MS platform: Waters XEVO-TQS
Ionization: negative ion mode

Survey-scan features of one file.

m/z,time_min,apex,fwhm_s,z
659.219,6.36,4.7e6,12,-
378.798,6.36,4.4e6,12,-
282.883,6.36,2.0e6,16,-
336.988,6.39,9.6e6,14,-
113.125,6.39,7.4e6,88,-
336.860,6.39,7.3e6,12,-
336.796,6.39,6.2e6,16,-
336.732,6.39,6.0e6,12,-
168.390,6.39,5.4e6,20,-
337.500,6.39,5.2e6,16,-
336.668,6.39,3.4e6,12,-
126.957,6.39,2.7e6,77,-
377.198,6.39,2.6e6,16,-
337.116,6.42,1.0e7,12,-
409.915,6.42,9.5e6,14,-
410.107,6.42,8.6e6,10,-
410.171,6.42,8.0e6,12,-
112.740,6.42,7.9e6,59,-
409.979,6.42,7.8e6,6,-
409.851,6.42,7.8e6,18,-
410.299,6.42,7.8e6,12,-
337.244,6.42,7.8e6,12,-
410.043,6.42,7.8e6,14,-
336.924,6.42,7.2e6,12,-
410.363,6.42,7.0e6,10,-
337.436,6.42,6.5e6,12,-
410.235,6.42,6.4e6,16,-
337.308,6.42,6.1e6,12,-
409.787,6.42,6.0e6,14,-
337.564,6.42,5.2e6,8,-
112.484,6.42,5.1e6,31,-
410.427,6.42,5.1e6,14,-
126.829,6.42,3.4e6,61,-
213.087,6.42,2.5e6,37,-
377.070,6.42,1.9e6,10,-
337.052,6.46,1.0e7,12,-
337.372,6.46,8.3e6,12,-
212.959,6.46,4.4e6,31,-
674.328,6.49,1.1e7,12,-
674.072,6.49,1.1e7,10,-
581.178,6.49,8.0e6,10,-
392.948,6.49,7.7e6,10,-
112.676,6.49,7.6e6,55,-
113.253,6.49,7.1e6,47,-
328.600,6.49,6.6e6,14,-
581.050,6.49,6.1e6,14,-
583.035,6.49,3.8e6,10,-
674.136,6.53,9.7e6,8,-
112.868,6.53,9.6e6,53,-
393.012,6.53,6.7e6,10,-
393.140,6.53,6.6e6,12,-
352.867,6.53,6.3e6,18,-
393.332,6.53,6.1e6,10,-
393.076,6.53,5.9e6,12,-
393.204,6.53,5.7e6,12,-
393.396,6.53,5.6e6,10,-
392.884,6.53,5.6e6,16,-
393.268,6.53,5.1e6,12,-
353.059,6.53,5.1e6,10,-
393.460,6.53,4.9e6,12,-
392.756,6.53,4.7e6,10,-
212.895,6.53,4.4e6,20,-
353.123,6.53,4.4e6,24,-
392.692,6.53,3.7e6,10,-
112.420,6.53,2.9e6,31,-
113.317,6.56,4.0e6,31,-
213.023,6.56,3.6e6,31,-
245.680,6.59,6.4e6,8,-
393.525,6.59,5.0e6,12,-
112.932,6.63,8.1e6,39,-
135.795,6.63,5.6e6,33,-
247.281,6.63,3.2e6,27,-
454.989,6.63,2.6e6,12,-
175.434,6.70,8.7e6,33,-
147.258,6.70,8.4e6,35,-
146.361,6.70,5.1e6,16,-
176.010,6.70,4.5e6,27,-
176.202,6.70,4.2e6,16,-
158.912,6.70,3.7e6,16,-
158.784,6.70,3.7e6,14,-
158.720,6.70,3.6e6,14,-
176.138,6.70,3.2e6,16,-
159.233,6.70,2.9e6,14,-
455.117,6.70,2.9e6,22,-
174.345,6.73,1.1e7,27,-
341.726,6.73,1.1e7,8,-
342.302,6.73,9.8e6,6,-
598.976,6.73,9.4e6,10,-
469.779,6.73,8.6e6,8,-
305.358,6.73,5.9e6,20,-
175.818,6.73,4.2e6,31,-
175.626,6.73,3.7e6,24,-
305.422,6.73,3.4e6,20,-
304.397,6.76,9.0e6,22,-
434.821,6.76,5.5e6,18,-
434.565,6.76,5.3e6,20,-
423.809,6.76,5.1e6,10,-
434.757,6.76,5.0e6,14,-
435.013,6.76,4.7e6,14,-
175.882,6.76,4.0e6,18,-
